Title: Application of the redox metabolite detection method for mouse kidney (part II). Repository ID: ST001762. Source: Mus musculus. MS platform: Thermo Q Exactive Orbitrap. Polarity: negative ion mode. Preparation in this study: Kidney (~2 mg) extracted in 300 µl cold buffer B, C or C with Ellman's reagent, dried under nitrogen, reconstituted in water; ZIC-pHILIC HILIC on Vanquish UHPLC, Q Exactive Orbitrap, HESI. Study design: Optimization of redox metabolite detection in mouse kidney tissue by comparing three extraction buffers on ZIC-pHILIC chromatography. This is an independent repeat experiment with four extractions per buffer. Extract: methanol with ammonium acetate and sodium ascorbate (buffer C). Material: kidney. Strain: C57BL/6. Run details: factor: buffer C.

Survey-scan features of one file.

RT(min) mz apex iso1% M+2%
10.87 535.037 2.8e5 33 -
10.87 426.032 1.3e5 - -
10.88 72.993 4.7e5 - -
10.88 89.006 4.5e5 - -
10.88 497.055 3.5e5 23 -
10.88 125.024 2.1e5 - -
10.88 193.055 1.9e5 - -
10.88 337.125 1.4e5 - -
10.88 463.097 1.3e5 - -
10.88 105.757 1.1e5 - -
10.88 595.140 1.1e5 - -
10.88 556.980 1.0e5 - -
10.88 250.145 8.9e4 - -
10.88 653.077 8.2e4 - -
10.88 269.249 8.1e4 - -
10.88 279.233 7.9e4 - -
10.88 245.028 7.2e4 - -
10.90 423.053 3.5e5 - -
10.90 306.113 1.2e5 - -
10.92 555.109 6.1e5 32 -
10.92 157.012 5.6e5 - -
10.92 135.023 4.8e5 - -
10.92 224.033 3.3e5 - -
10.92 459.000 2.9e5 - -
10.92 422.999 2.7e5 - -
10.92 135.019 2.0e5 - -
10.92 422.984 1.9e5 - -
10.92 212.033 1.8e5 - -
10.92 394.068 1.7e5 - -
10.92 235.014 1.7e5 - -
10.92 398.133 1.1e5 - -
10.92 661.076 1.1e5 - -
10.92 519.037 8.7e4 - -
10.92 262.972 8.5e4 - -
10.92 287.173 8.1e4 - -
10.92 254.989 7.9e4 - -
10.92 399.042 7.7e4 - -
10.94 423.046 1.4e5 - -
10.94 273.145 8.1e4 - -
10.95 395.064 6.2e5 - -
